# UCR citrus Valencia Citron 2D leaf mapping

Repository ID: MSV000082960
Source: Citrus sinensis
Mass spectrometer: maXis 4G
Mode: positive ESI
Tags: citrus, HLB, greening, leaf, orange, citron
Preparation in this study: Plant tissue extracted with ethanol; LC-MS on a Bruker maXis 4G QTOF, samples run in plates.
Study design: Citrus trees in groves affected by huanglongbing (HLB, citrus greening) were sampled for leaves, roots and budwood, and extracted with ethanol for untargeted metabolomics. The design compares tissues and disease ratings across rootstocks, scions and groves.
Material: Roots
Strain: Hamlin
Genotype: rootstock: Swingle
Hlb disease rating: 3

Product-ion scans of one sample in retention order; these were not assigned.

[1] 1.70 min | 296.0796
105.0321 (9), 143.0027 (8), 161.0116 (11), 163.0403 (100), 164.0392 (10), 219.0159 (10), 237.0298 (10), 255.0521 (9), 273.0658 (64), 291.0367 (14)

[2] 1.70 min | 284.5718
121.0288 (17), 143.0050 (27), 145.0529 (24), 155.0316 (17), 163.0408 (100), 174.9863 (17), 234.9563 (16), 244.0661 (17), 273.0657 (67), 274.0679 (17)

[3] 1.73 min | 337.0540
106.0308 (2), 147.0427 (4), 150.0572 (2), 160.9969 (3), 215.0201 (3), 218.1274 (2), 295.1887 (2), 319.0473 (2), 335.1098 (6), 337.0542 (100)

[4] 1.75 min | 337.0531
147.0523 (79), 154.0674 (53), 180.0765 (60), 207.0629 (100), 216.1310 (63), 257.0983 (82), 258.0617 (89), 266.9598 (58), 294.9201 (53), 335.1178 (67)

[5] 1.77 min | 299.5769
85.0292 (10), 146.9971 (12), 175.0401 (11), 193.0504 (64), 233.9819 (9), 237.0295 (13), 270.0030 (13), 279.0287 (12), 279.0627 (100), 288.0657 (14)

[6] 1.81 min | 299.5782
159.0859 (9), 193.0503 (64), 233.9831 (9), 237.1150 (9), 267.0212 (11), 279.0612 (100), 280.0380 (9), 280.1129 (10), 282.9917 (12), 288.0770 (15)

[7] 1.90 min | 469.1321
176.0724 (100), 207.0542 (15), 222.0771 (45), 223.0237 (5), 249.0347 (5), 426.4294 (5), 466.1738 (23), 466.2533 (5), 467.2073 (6), 469.1363 (21)

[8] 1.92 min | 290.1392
154.0395 (32), 158.9994 (38), 161.0125 (34), 191.0313 (56), 218.0849 (56), 229.0817 (43), 242.0808 (46), 251.0730 (100), 272.1308 (56), 275.0815 (37)

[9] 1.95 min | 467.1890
147.0790 (3), 161.1299 (5), 176.0702 (4), 271.0414 (5), 288.1241 (3), 289.0527 (55), 290.0557 (10), 465.1732 (3), 465.2178 (3), 467.1890 (100)

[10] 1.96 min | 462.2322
119.0875 (11), 121.1012 (18), 135.1179 (27), 161.1337 (100), 179.1427 (23), 213.0513 (9), 213.0920 (9), 214.0502 (23), 249.0592 (13), 289.0545 (17)

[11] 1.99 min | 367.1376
147.0416 (8), 177.0533 (14), 187.1084 (37), 205.1249 (47), 206.0815 (26), 207.0660 (23), 263.1264 (9), 305.1396 (7), 365.1333 (13), 367.1349 (100)

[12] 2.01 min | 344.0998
134.0601 (100), 163.0737 (6), 181.0460 (9), 202.9784 (6), 208.0682 (6), 288.6981 (6), 294.0764 (11), 294.1287 (6), 296.0345 (7), 344.0952 (30)

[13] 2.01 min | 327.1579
185.0581 (7), 193.0543 (7), 229.0858 (9), 231.0691 (7), 255.0677 (7), 259.0969 (14), 271.0965 (45), 285.1169 (14), 297.1069 (10), 327.1594 (100)

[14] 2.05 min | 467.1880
148.0763 (4), 161.1352 (5), 245.0678 (5), 249.1020 (4), 271.0458 (4), 273.8890 (3), 289.0529 (59), 290.0550 (7), 423.1967 (6), 467.1895 (100)

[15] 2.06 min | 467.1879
134.0946 (6), 153.1304 (6), 233.1242 (5), 289.0564 (43), 290.0565 (10), 291.0627 (12), 296.2769 (6), 402.1577 (5), 456.0551 (6), 467.1841 (100)

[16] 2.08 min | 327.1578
203.0237 (11), 213.0578 (11), 239.0693 (26), 243.0623 (10), 255.0718 (12), 259.0995 (15), 285.1121 (25), 297.1160 (32), 307.0907 (10), 327.1589 (100)

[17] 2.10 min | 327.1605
134.0605 (20), 211.0773 (9), 229.0847 (8), 239.0663 (15), 241.0468 (11), 255.0700 (8), 271.0938 (12), 285.1108 (17), 297.1125 (18), 327.1586 (100)

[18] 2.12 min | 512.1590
159.0468 (3), 175.0400 (12), 187.0395 (8), 208.0590 (5), 229.0871 (100), 230.0885 (12), 391.1390 (15), 392.1417 (5), 512.1624 (5)

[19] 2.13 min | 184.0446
91.0431 (9), 112.0525 (11), 113.9635 (18), 129.0717 (9), 131.9731 (11), 141.9613 (24), 159.9697 (100), 168.0466 (11), 172.9705 (9), 182.0478 (10)

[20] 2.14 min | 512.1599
175.0400 (10), 187.0404 (10), 229.0863 (100), 230.0863 (12), 231.0964 (5), 269.0819 (7), 281.0782 (5), 391.1354 (18), 396.0962 (5), 512.1577 (10)

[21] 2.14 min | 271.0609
120.0831 (21), 144.0791 (16), 172.0771 (46), 202.0859 (100), 222.0425 (8), 224.1082 (11), 226.0885 (35), 229.0833 (10), 237.0726 (14), 256.1339 (68)

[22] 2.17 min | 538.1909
150.0935 (33), 152.0740 (38), 175.0381 (23), 207.0656 (84), 208.0708 (21), 331.0869 (18), 377.1246 (51), 378.1300 (23), 536.2444 (25), 538.1944 (100)

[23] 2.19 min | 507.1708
165.0523 (7), 183.0660 (100), 184.0680 (7), 188.0754 (9), 193.0617 (7), 207.0660 (56), 281.0766 (11), 282.0791 (7), 345.1198 (15), 369.1154 (8)

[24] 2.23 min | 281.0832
85.0275 (27), 86.0999 (38), 98.9807 (24), 135.1195 (27), 161.9949 (24), 240.0619 (25), 249.0054 (26), 272.0495 (31), 279.1516 (27), 281.0803 (100)

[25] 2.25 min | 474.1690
126.0240 (10), 127.0326 (20), 185.0997 (100), 186.1047 (11), 203.0733 (29), 223.0627 (25), 430.1793 (56), 431.1790 (9), 432.1821 (11), 474.1685 (42)

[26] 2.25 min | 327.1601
183.0831 (8), 239.0714 (16), 253.0925 (7), 264.1620 (6), 271.0960 (15), 285.0689 (10), 285.1159 (17), 297.0904 (8), 312.0641 (7), 327.1585 (100)

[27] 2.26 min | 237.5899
127.0331 (27), 147.0447 (6), 175.0399 (14), 186.1068 (26), 187.0391 (13), 203.0706 (100), 204.0758 (14), 230.0967 (40), 231.0985 (5)

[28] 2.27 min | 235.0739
127.0330 (21), 175.0400 (11), 186.1070 (16), 187.0392 (14), 203.0714 (100), 211.0760 (4), 219.0195 (4), 230.0969 (52), 235.0730 (13)

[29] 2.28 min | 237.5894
127.0327 (45), 128.0361 (5), 147.0457 (5), 175.0394 (18), 186.1064 (35), 187.0410 (16), 203.0707 (100), 204.0756 (11), 230.0971 (50), 231.1022 (7)

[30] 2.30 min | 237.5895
127.0323 (27), 129.0691 (17), 147.0403 (12), 159.0793 (13), 175.0395 (18), 186.1079 (18), 189.0940 (12), 203.0705 (100), 219.1010 (16), 230.0953 (73)

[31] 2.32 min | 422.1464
134.0608 (100), 188.0718 (22), 200.0705 (8), 210.0905 (11), 242.1189 (53), 260.0934 (40), 260.1280 (39), 261.1345 (9), 270.0753 (14), 402.1190 (7)

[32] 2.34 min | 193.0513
130.0685 (5), 133.0275 (21), 135.0434 (11), 147.1201 (4), 161.0370 (5), 169.0334 (4), 170.0418 (6), 178.0277 (17), 179.0435 (10), 193.0502 (100)

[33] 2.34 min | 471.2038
86.0979 (28), 133.1009 (38), 257.0800 (32), 299.1181 (26), 337.1796 (25), 359.1456 (32), 443.1662 (34), 453.1895 (57), 461.1699 (33), 471.2025 (100)

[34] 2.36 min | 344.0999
87.0437 (8), 106.0687 (11), 134.0605 (100), 135.0641 (19), 259.1008 (8), 293.0597 (7), 316.1003 (8), 320.0671 (11), 329.7966 (10), 333.1147 (8)

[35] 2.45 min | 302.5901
85.0267 (67), 105.0336 (75), 177.0064 (53), 220.0522 (59), 224.1096 (76), 259.1007 (59), 279.0381 (100), 284.0706 (80), 293.0779 (56), 298.0745 (60)

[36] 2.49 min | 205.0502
121.0677 (6), 134.0346 (9), 147.0412 (11), 160.0156 (11), 162.0238 (9), 175.0421 (37), 176.0430 (12), 182.9862 (8), 192.0364 (8), 205.0496 (100)

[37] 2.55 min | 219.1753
96.0866 (7), 119.0848 (9), 123.0786 (9), 135.1216 (17), 159.1142 (12), 161.1314 (13), 186.1463 (7), 191.1837 (7), 201.1620 (19), 219.1742 (100)

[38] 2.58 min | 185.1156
116.9718 (5), 133.9807 (5), 143.9926 (5), 152.0313 (5), 156.9676 (4), 170.0374 (4), 172.9635 (5), 179.0484 (5), 179.9369 (4), 185.1151 (100)

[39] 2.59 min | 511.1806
188.0708 (29), 210.0931 (10), 223.0968 (12), 242.1180 (47), 260.1292 (21), 425.1402 (43), 426.1441 (8), 508.1828 (72), 509.1846 (35), 511.1798 (100)

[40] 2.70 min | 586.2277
147.0463 (7), 174.0922 (11), 175.0411 (20), 207.0653 (31), 208.0746 (6), 218.1177 (39), 219.1196 (6), 380.1715 (100), 381.1753 (18), 586.2299 (65)

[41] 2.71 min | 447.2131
117.0508 (3), 121.0300 (6), 121.0651 (14), 134.0609 (100), 135.0635 (14), 152.1062 (15), 153.1103 (3), 204.0658 (6), 317.1312 (3), 447.2147 (99)

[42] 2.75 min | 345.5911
105.0337 (100), 177.0063 (22), 183.1123 (20), 219.0213 (18), 224.1048 (48), 237.0288 (48), 261.0306 (17), 279.0381 (59), 303.0911 (16), 321.0437 (22)

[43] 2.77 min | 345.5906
105.0323 (100), 219.0168 (46), 224.1050 (99), 225.1095 (26), 237.0322 (67), 261.0286 (24), 279.0401 (82), 303.0974 (25), 321.0474 (46), 324.0938 (23)

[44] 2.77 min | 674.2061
121.0660 (7), 138.0908 (10), 195.0813 (8), 213.0920 (46), 224.1077 (14), 225.1057 (5), 588.2084 (7), 630.2161 (35), 631.2155 (7), 674.2056 (100)

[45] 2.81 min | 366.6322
153.0159 (42), 175.0392 (23), 177.0134 (22), 177.0519 (20), 203.0726 (24), 207.0650 (100), 237.0301 (28), 301.0730 (24), 334.0886 (62), 343.0880 (87)

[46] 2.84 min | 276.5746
119.0487 (19), 124.9911 (18), 147.0459 (24), 161.0136 (26), 175.0396 (56), 203.0237 (31), 207.0654 (100), 221.0343 (27), 222.0474 (26), 256.0638 (41)

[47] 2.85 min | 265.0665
161.0138 (20), 175.0379 (37), 185.0070 (21), 203.0232 (46), 207.0667 (100), 221.0338 (29), 222.0454 (19), 231.0560 (23), 256.0616 (38), 265.0665 (42)

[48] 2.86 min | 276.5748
147.0449 (20), 175.0393 (68), 179.0235 (15), 203.0211 (32), 207.0661 (100), 213.0414 (15), 221.0322 (30), 222.0489 (39), 256.0599 (59), 265.0652 (17)

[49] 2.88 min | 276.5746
147.0441 (38), 175.0375 (30), 177.0055 (28), 203.0238 (63), 207.0652 (100), 213.0458 (24), 222.0504 (24), 234.9576 (82), 256.0648 (31), 265.0610 (47)

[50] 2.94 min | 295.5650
131.0490 (28), 159.0444 (17), 189.0550 (100), 190.0573 (18), 203.0712 (15), 219.0101 (8), 245.0816 (33), 259.0947 (35), 284.0585 (27), 293.0612 (35)

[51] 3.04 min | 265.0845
163.1134 (86), 177.0467 (30), 213.0644 (58), 222.0653 (54), 229.0923 (39), 231.0732 (40), 234.0793 (30), 243.0880 (62), 252.0963 (48), 265.0877 (100)

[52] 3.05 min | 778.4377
213.0889 (9), 237.1360 (4), 245.0726 (5), 306.1912 (4), 309.1898 (4), 334.1826 (4), 349.0840 (4), 485.1921 (5), 775.2965 (14), 778.4356 (100)

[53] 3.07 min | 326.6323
95.0488 (22), 230.0889 (20), 234.0920 (37), 243.0986 (48), 252.1004 (21), 253.0928 (22), 265.0945 (35), 271.0976 (24), 274.0977 (100), 283.1036 (33)

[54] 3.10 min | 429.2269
161.1304 (25), 221.1284 (16), 248.1205 (16), 253.1243 (20), 305.1896 (26), 323.2063 (36), 325.1426 (17), 341.2148 (20), 411.2184 (80), 429.2283 (100)

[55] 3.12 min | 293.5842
105.0326 (100), 158.9984 (24), 175.0385 (34), 217.0420 (19), 224.1069 (97), 237.0252 (22), 251.0666 (19), 252.0646 (17), 253.0782 (19), 261.0244 (32)

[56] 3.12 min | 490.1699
105.0329 (35), 224.1072 (100), 225.1110 (20), 242.1179 (52), 243.1198 (9), 245.0824 (10)

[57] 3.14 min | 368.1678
149.0940 (13), 175.0387 (41), 207.0651 (100), 224.1076 (14), 313.1049 (16), 350.1888 (15), 354.1108 (16), 359.1610 (40), 360.0987 (17), 366.1331 (15)

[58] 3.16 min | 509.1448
105.0335 (27), 224.1086 (100), 225.1147 (15), 242.1192 (72), 264.0988 (22), 289.0571 (18), 426.1555 (52), 460.1285 (23), 468.1640 (94), 502.1424 (33)

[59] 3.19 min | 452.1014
175.0387 (13), 187.0402 (10), 203.0714 (100), 204.0742 (11), 245.0816 (47), 246.0853 (10), 273.0662 (13), 288.0880 (21), 450.1484 (6), 452.1005 (11)

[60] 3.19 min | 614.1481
177.0337 (29), 201.0556 (12), 231.0437 (21), 249.0373 (33), 273.0592 (100), 274.0641 (12), 289.0543 (23), 306.0760 (11), 580.1415 (27), 614.1471 (64)

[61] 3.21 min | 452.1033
203.0714 (26), 204.0739 (4), 245.0814 (9), 273.0640 (56), 274.0664 (7), 288.0870 (100), 289.0908 (15), 450.1407 (32)

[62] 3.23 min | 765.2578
421.2086 (10), 439.2176 (12), 457.2247 (8), 483.2060 (12), 493.1563 (8), 501.2205 (7), 581.1725 (12), 701.2150 (100), 702.2217 (24), 719.2280 (14)

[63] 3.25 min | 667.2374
207.0666 (22), 467.2500 (19), 509.2518 (21), 527.2640 (33), 543.2922 (15), 569.2700 (91), 570.2703 (50), 587.2847 (100), 588.2881 (41), 664.2220 (31)

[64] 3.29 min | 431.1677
183.1135 (100), 184.0992 (18), 190.1507 (17), 212.0679 (21), 246.1327 (15), 265.0741 (19), 332.1275 (16), 336.1093 (15), 397.1482 (16), 431.1734 (49)

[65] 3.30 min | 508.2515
86.0959 (15), 130.0660 (27), 177.0554 (13), 191.0700 (15), 207.0633 (14), 281.0834 (21), 289.0524 (37), 299.0884 (14), 494.2536 (15), 508.2480 (100)

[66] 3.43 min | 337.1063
105.0375 (7), 215.0675 (8), 219.0732 (9), 224.1078 (13), 241.1080 (8), 273.1444 (9), 280.0550 (7), 282.0960 (7), 294.9161 (11), 337.1049 (100)

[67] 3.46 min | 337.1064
132.0464 (6), 203.0745 (6), 205.0541 (10), 282.0963 (15), 282.7271 (6), 283.1169 (6), 285.1160 (6), 288.0547 (6), 294.1129 (10), 337.1046 (100)

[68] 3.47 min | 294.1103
147.0485 (6), 154.0187 (7), 163.0338 (6), 188.0702 (7), 245.1989 (7), 251.0715 (19), 273.0571 (11), 282.0638 (8), 292.0807 (7), 294.1101 (100)

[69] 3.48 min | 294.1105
158.9957 (10), 218.0379 (11), 219.0146 (8), 221.1251 (8), 243.0363 (9), 245.0076 (9), 251.0673 (21), 273.0509 (9), 273.0969 (10), 294.1110 (100)

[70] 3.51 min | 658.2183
389.1641 (12), 467.1759 (27), 485.1860 (70), 486.1913 (15), 503.1945 (17), 589.1913 (25), 607.2029 (15), 617.1907 (21), 635.2014 (100), 636.2081 (31)

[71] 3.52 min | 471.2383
203.0727 (64), 245.0803 (49), 273.1271 (39), 323.2056 (38), 351.1966 (38), 375.1947 (76), 393.2082 (63), 411.2142 (43), 453.2232 (71), 471.2425 (100)

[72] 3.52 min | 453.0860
175.0423 (14), 187.0397 (6), 203.0709 (100), 204.0713 (10), 227.0699 (4), 245.0816 (40), 246.0866 (4), 288.0839 (8), 289.0928 (4), 451.1502 (5)

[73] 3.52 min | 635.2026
288.1746 (56), 355.1196 (77), 355.1909 (48), 415.1474 (41), 433.1496 (47), 471.2311 (86), 485.1885 (60), 589.1989 (83), 617.1967 (55), 635.1967 (100)

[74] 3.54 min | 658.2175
328.1317 (14), 423.1858 (18), 449.1657 (31), 467.1735 (20), 485.1780 (33), 589.1988 (45), 617.1967 (16), 635.2039 (100), 636.2106 (33), 655.2595 (19)

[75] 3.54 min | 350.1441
99.9881 (22), 187.0379 (22), 234.0674 (22), 243.1024 (100), 247.8429 (26), 253.0880 (24), 262.1022 (27), 305.0847 (64), 306.0872 (23), 325.1102 (24)

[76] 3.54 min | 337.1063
81.0322 (11), 116.9858 (14), 143.0712 (12), 179.0704 (14), 204.0870 (13), 216.1046 (11), 229.1175 (12), 276.1255 (12), 283.0973 (12), 337.1071 (100)

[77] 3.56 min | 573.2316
175.0432 (4), 399.1796 (6), 451.2034 (5), 459.1996 (13), 460.2112 (5), 495.2017 (4), 529.2437 (5), 530.2523 (5), 555.2048 (5), 573.2333 (100)

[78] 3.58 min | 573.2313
265.1255 (5), 293.0624 (5), 337.0667 (6), 376.6760 (8), 399.1738 (9), 459.1978 (15), 469.2207 (8), 529.2407 (13), 555.2267 (9), 573.2277 (100)

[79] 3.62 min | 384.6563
221.0810 (11), 248.1961 (6), 299.1064 (6), 326.1378 (6), 334.1364 (7), 357.7554 (6), 361.6543 (12), 363.1409 (23), 365.1404 (7), 384.6529 (100)

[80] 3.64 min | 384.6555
135.9998 (12), 159.0383 (11), 175.0374 (18), 208.0636 (15), 255.0459 (10), 259.0761 (11), 341.1469 (18), 362.6501 (34), 363.1471 (32), 384.6612 (100)

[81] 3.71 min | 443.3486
146.0796 (9), 252.2665 (4), 280.2630 (100), 281.2698 (16), 298.2738 (37), 299.2783 (6), 340.2811 (4), 443.3493 (39)

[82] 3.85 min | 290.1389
130.0681 (7), 200.1072 (7), 203.0711 (23), 227.0707 (13), 233.1074 (9), 245.0795 (100), 246.0878 (11), 263.0925 (7), 273.0592 (8), 288.0886 (8)

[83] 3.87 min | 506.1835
203.0707 (13), 245.0820 (100), 246.0847 (11), 259.0939 (4), 262.1074 (9), 263.0945 (4), 267.0645 (18)

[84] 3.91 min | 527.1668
264.1423 (6), 267.0632 (22), 268.0653 (4), 281.0797 (24), 282.1493 (10), 283.0948 (100), 284.0994 (15), 337.1739 (5), 352.2042 (4), 451.1663 (5)

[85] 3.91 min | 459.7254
121.0650 (4), 161.1370 (6), 213.1498 (7), 229.0867 (6), 267.1401 (4), 331.1573 (4), 403.1820 (4), 445.7264 (9), 446.2279 (5), 459.7289 (100)

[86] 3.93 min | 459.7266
304.1335 (6), 327.1511 (5), 343.6644 (5), 360.6790 (6), 389.1888 (5), 418.1576 (5), 437.2254 (5), 440.3808 (5), 451.7424 (6), 459.7253 (100)

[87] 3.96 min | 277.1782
184.0944 (22), 190.0782 (28), 201.0895 (22), 219.1741 (72), 230.0028 (47), 234.9535 (41), 243.1014 (50), 252.9591 (32), 259.0925 (30), 277.1820 (100)

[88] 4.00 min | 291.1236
175.0393 (21), 187.0373 (17), 191.0324 (13), 203.0728 (100), 204.0736 (12), 205.0821 (6), 245.0791 (10), 251.0687 (11), 275.0726 (6), 291.1259 (63)

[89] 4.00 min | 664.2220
310.0721 (13), 311.0812 (4), 337.1086 (5), 339.1215 (5), 340.1188 (100), 341.1219 (31), 342.1301 (5), 502.1762 (33), 503.1768 (15), 664.2208 (81)

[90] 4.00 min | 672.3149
155.0880 (17), 179.0489 (36), 213.0884 (16), 233.0614 (14), 308.0909 (22), 347.2232 (55), 348.2132 (14), 379.2380 (13), 385.1231 (26), 672.3171 (100)

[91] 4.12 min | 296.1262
119.0889 (9), 131.0547 (8), 145.9523 (7), 161.0567 (7), 211.0692 (8), 220.0618 (25), 274.0692 (8), 276.8931 (8), 281.1101 (9), 296.1241 (100)

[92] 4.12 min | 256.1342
176.0730 (21), 191.0376 (18), 217.0562 (16), 224.1100 (19), 226.0865 (38), 229.0500 (41), 234.9620 (18), 244.0680 (25), 252.9490 (58), 256.1363 (100)

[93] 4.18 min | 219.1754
107.0848 (15), 121.1042 (16), 159.1158 (24), 161.1345 (15), 195.0522 (15), 195.9752 (13), 201.1064 (12), 201.1710 (72), 202.1721 (14), 219.1765 (100)

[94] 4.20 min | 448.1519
237.0262 (18), 273.0668 (80), 288.0874 (100), 380.0694 (28), 385.0714 (18), 396.1409 (39), 405.1437 (21), 426.1539 (41), 426.6678 (28), 431.2237 (20)

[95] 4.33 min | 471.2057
133.0983 (34), 161.0601 (46), 211.1092 (38), 227.0889 (39), 259.0972 (31), 365.1746 (60), 383.1875 (59), 411.1775 (35), 435.1822 (36), 453.1911 (100)

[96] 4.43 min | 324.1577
156.0637 (14), 181.8091 (19), 239.0724 (29), 256.0800 (14), 259.0869 (16), 266.9524 (13), 281.0780 (31), 285.1115 (17), 322.1059 (25), 324.1609 (100)

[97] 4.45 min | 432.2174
130.0649 (9), 158.0609 (11), 182.0936 (4), 200.0712 (5), 200.1086 (100), 201.1095 (13), 259.0940 (4), 405.2303 (4), 414.2010 (11), 432.2171 (20)

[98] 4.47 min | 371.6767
217.0910 (9), 218.0699 (6), 298.1690 (6), 299.1477 (10), 310.9204 (8), 327.1563 (28), 338.8788 (6), 368.0985 (6), 370.0977 (8), 371.6775 (100)

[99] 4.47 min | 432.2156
120.0455 (15), 158.0586 (16), 173.0706 (14), 200.1096 (100), 201.1085 (27), 273.8349 (14), 294.1130 (14), 295.0597 (13), 414.2070 (13), 414.7789 (14)

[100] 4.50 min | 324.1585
105.0336 (40), 202.1267 (6), 260.0991 (3), 271.0990 (4), 281.0759 (7), 281.1522 (3), 297.1056 (3), 299.0919 (5), 306.1432 (4), 324.1581 (100)

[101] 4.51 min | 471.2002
161.0612 (40), 175.1110 (13), 205.0436 (11), 214.1259 (12), 243.1008 (11), 255.0979 (10), 293.1579 (11), 425.2019 (53), 426.2020 (11), 471.2028 (100)

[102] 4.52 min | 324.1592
105.0329 (53), 145.0622 (5), 160.0812 (7), 201.0534 (6), 202.1018 (6), 202.1218 (6), 253.0717 (7), 271.0970 (8), 281.0771 (11), 324.1546 (100)

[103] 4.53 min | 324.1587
105.0334 (56), 190.0953 (9), 203.1856 (9), 239.0716 (13), 241.0515 (9), 268.0857 (9), 281.0820 (27), 282.0894 (9), 299.0973 (10), 324.1588 (100)

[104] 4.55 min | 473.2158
161.0577 (40), 245.0846 (10), 367.1871 (11), 369.2107 (16), 413.1894 (10), 425.1987 (15), 427.2126 (21), 455.2117 (12), 471.2026 (71), 473.2211 (100)

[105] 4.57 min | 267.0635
123.1180 (5), 142.0267 (6), 169.9933 (5), 242.1038 (4), 244.9801 (4), 251.0926 (4), 251.2055 (6), 261.1085 (4), 265.1026 (3), 267.0656 (100)

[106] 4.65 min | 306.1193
146.0497 (23), 186.0780 (22), 198.0980 (38), 213.0852 (32), 229.0961 (23), 238.1047 (71), 241.0373 (26), 252.1020 (33), 261.1007 (28), 283.1045 (100)

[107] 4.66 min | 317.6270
155.0564 (12), 221.1030 (12), 229.0990 (18), 234.0922 (23), 238.1042 (24), 243.0980 (27), 252.1029 (42), 274.0954 (22), 283.1021 (100), 295.1159 (12)

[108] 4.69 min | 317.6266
169.1223 (25), 221.1021 (31), 238.1049 (46), 239.0978 (27), 243.0988 (49), 252.1035 (51), 282.0917 (73), 283.1028 (100), 294.1028 (36), 295.1135 (37)

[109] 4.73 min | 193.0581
128.0630 (18), 129.0693 (17), 152.0356 (19), 152.0607 (11), 161.0364 (39), 163.0299 (10), 170.0393 (30), 172.0104 (13), 179.0492 (100), 193.0594 (12)

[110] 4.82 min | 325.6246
95.0136 (97), 105.0339 (64), 217.0527 (51), 239.0651 (51), 255.0685 (55), 271.0954 (100), 282.0926 (85), 294.1122 (84), 297.1079 (75), 302.0847 (77)

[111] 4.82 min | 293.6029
97.9478 (13), 147.0423 (15), 175.0404 (22), 191.0883 (10), 242.1685 (12), 251.0698 (19), 251.0975 (10), 273.0883 (16), 282.0972 (100), 291.1041 (37)

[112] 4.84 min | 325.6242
163.0376 (41), 231.0651 (42), 239.0659 (35), 241.0479 (49), 271.0939 (77), 282.0952 (100), 285.1008 (41), 297.1134 (46), 302.0850 (52), 313.0971 (50)

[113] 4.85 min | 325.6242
161.0599 (61), 186.9446 (77), 200.0882 (62), 228.0742 (61), 239.0703 (100), 271.1004 (78), 282.0875 (75), 294.1239 (62), 297.1165 (61), 302.0866 (96)

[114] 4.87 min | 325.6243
203.0328 (46), 205.1952 (46), 239.0706 (77), 255.0623 (66), 257.1023 (56), 259.0980 (60), 271.1003 (75), 281.2413 (51), 282.0885 (100), 297.1111 (58)

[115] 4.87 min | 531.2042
161.0601 (33), 477.1854 (57), 483.1674 (34), 486.1939 (41), 490.1757 (39), 490.6788 (32), 493.1878 (100), 494.1931 (36), 499.1783 (43), 501.1773 (50)

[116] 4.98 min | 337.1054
134.9960 (9), 189.0508 (7), 259.1164 (8), 268.0940 (11), 282.1017 (10), 283.1018 (7), 286.1309 (9), 307.0613 (7), 310.9223 (10), 337.1084 (100)

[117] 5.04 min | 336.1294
98.9741 (44), 116.9848 (55), 159.1208 (45), 215.0983 (45), 238.1123 (100), 265.0935 (51), 268.1144 (58), 273.1075 (81), 299.1807 (48), 302.1300 (48)

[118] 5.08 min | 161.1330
95.0840 (8), 105.0687 (19), 119.0875 (17), 120.0637 (8), 131.0482 (9), 132.0934 (7), 133.0979 (11), 137.9839 (7), 138.0676 (8), 161.1355 (100)
